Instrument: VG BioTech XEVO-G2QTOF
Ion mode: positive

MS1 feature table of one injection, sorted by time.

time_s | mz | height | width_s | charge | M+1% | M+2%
497 | 227.206 | 1.3e2 | 2 | - | - | -
497 | 213.184 | 1.2e2 | 4 | - | - | -
498 | 355.111 | 1.2e2 | 2 | - | - | -
498 | 186.978 | 2.1e2 | 1 | - | - | -
498 | 140.996 | 1.9e2 | 3 | - | - | -
498 | 112.516 | 2.2e2 | 4 | - | - | -
498 | 91.504 | 2.2e2 | 3 | - | - | -
499 | 128.953 | 1.4e2 | 2 | - | - | -
499 | 195.996 | 1.3e2 | 2 | - | - | -
499 | 186.982 | 2.5e2 | 5 | - | - | -
499 | 251.138 | 1.3e2 | 4 | - | - | -
499 | 224.162 | 1.2e2 | 2 | - | - | -
499 | 111.116 | 2.3e2 | 4 | - | - | -
500 | 190.959 | 2.1e2 | 1 | - | - | -
500 | 91.510 | 1.1e2 | 1 | - | - | -
500 | 169.976 | 1.2e2 | 8 | - | - | -
500 | 91.500 | 1.1e2 | 4 | - | - | -
501 | 251.203 | 1.7e2 | 3 | - | - | -
501 | 131.533 | 1.4e2 | 10 | - | - | -
501 | 90.501 | 1.9e2 | 2 | - | - | -
501 | 111.119 | 1.9e2 | 1 | - | - | -
501 | 199.164 | 1.6e2 | 2 | - | - | -
501 | 342.300 | 1.3e2 | 4 | - | - | -
501 | 142.126 | 2.7e2 | 5 | - | - | -
501 | 113.017 | 2.5e2 | 7 | - | - | -
501 | 279.230 | 2.3e2 | 6 | - | - | -
501 | 126.972 | 1.1e2 | 2 | - | - | -
501 | 224.990 | 1.1e2 | 2 | - | - | -
502 | 223.986 | 1.5e2 | 3 | - | - | -
502 | 224.168 | 1.3e2 | 2 | - | - | -
502 | 199.172 | 1.8e2 | 4 | - | - | -
502 | 158.961 | 3.2e2 | 3 | - | - | -
502 | 148.060 | 1.7e2 | 3 | - | - | -
502 | 176.094 | 1.2e2 | 3 | - | - | -
504 | 156.991 | 2.0e2 | 7 | - | - | -
504 | 279.234 | 3.4e2 | 5 | - | - | -
504 | 211.167 | 1.6e2 | 3 | - | - | -
504 | 111.517 | 1.1e2 | 3 | - | - | -
504 | 101.070 | 1.3e2 | 6 | - | - | -
505 | 297.248 | 1.8e2 | 1 | - | - | -
505 | 141.000 | 1.1e2 | 1 | - | - | -
505 | 139.991 | 1.9e2 | 2 | - | - | -
505 | 213.184 | 1.2e2 | 2 | - | - | -
505 | 128.952 | 1.2e2 | 2 | - | - | -
505 | 297.238 | 2.2e2 | 4 | - | - | -
505 | 449.112 | 1.5e2 | 5 | - | - | -
505 | 295.229 | 1.4e2 | 5 | - | - | -
505 | 182.966 | 1.4e2 | 4 | - | - | -
505 | 188.961 | 1.3e2 | 1 | - | - | -
506 | 90.506 | 3.8e2 | 8 | - | - | -
506 | 130.047 | 2.5e2 | 1 | - | - | -
506 | 355.103 | 1.7e2 | 5 | - | - | -
506 | 141.982 | 1.3e2 | 2 | - | - | -
506 | 184.979 | 2.0e2 | 2 | - | - | -
506 | 335.199 | 1.2e2 | 5 | - | - | -
506 | 94.044 | 2.0e2 | 1 | - | - | -
506 | 112.522 | 1.2e2 | 4 | - | - | -
506 | 169.973 | 1.6e2 | 1 | - | - | -
506 | 102.034 | 1.6e2 | 2 | - | - | -
506 | 91.503 | 1.6e2 | 3 | - | - | -
506 | 342.306 | 1.4e2 | 1 | - | - | -
506 | 156.986 | 1.3e2 | 2 | - | - | -
507 | 110.022 | 2.0e2 | 2 | - | - | -
507 | 113.016 | 1.8e2 | 3 | - | - | -
507 | 142.123 | 3.3e2 | 2 | - | - | -
507 | 190.957 | 1.4e2 | 4 | - | - | -
507 | 151.035 | 1.1e2 | 4 | - | - | -
508 | 211.168 | 1.1e2 | 1 | - | - | -
508 | 281.251 | 2.5e2 | 9 | - | - | -
508 | 176.096 | 1.2e2 | 2 | - | - | -
508 | 182.986 | 1.2e2 | 3 | - | - | -
508 | 297.245 | 1.8e2 | 1 | - | - | -
509 | 186.957 | 1.2e2 | 2 | - | - | -
509 | 186.980 | 1.8e2 | 3 | - | - | -
509 | 449.107 | 1.7e2 | 6 | - | - | -
509 | 223.985 | 1.4e2 | 1 | - | - | -
509 | 142.122 | 2.5e2 | 2 | - | - | -
509 | 195.995 | 1.2e2 | 2 | - | - | -
510 | 156.992 | 1.3e2 | 3 | - | - | -
510 | 90.500 | 1.7e2 | 3 | - | - | -
510 | 297.240 | 1.4e2 | 1 | - | - | -
510 | 153.131 | 1.3e2 | 1 | - | - | -
510 | 148.061 | 1.4e2 | 2 | - | - | -
511 | 149.931 | 1.3e2 | 3 | - | - | -
511 | 128.110 | 1.2e2 | 2 | - | - | -
511 | 111.520 | 3.5e2 | 2 | - | - | -
511 | 141.982 | 1.5e2 | 2 | - | - | -
511 | 94.045 | 1.2e2 | 1 | - | - | -
511 | 158.965 | 2.8e2 | 4 | - | - | -
511 | 131.531 | 1.9e2 | 1 | - | - | -
511 | 227.204 | 1.6e2 | 3 | - | - | -
511 | 335.199 | 1.4e2 | 2 | - | - | -
511 | 182.962 | 1.3e2 | 2 | - | - | -
511 | 160.099 | 1.2e2 | 1 | - | - | -
511 | 199.168 | 1.2e2 | 1 | - | - | -
511 | 130.050 | 1.8e2 | 11 | - | - | -
511 | 449.115 | 1.4e2 | 7 | - | - | -
511 | 153.126 | 1.1e2 | 4 | - | - | -
512 | 518.329 | 3.0e2 | 2 | - | - | -
512 | 142.123 | 2.8e2 | 3 | - | - | -
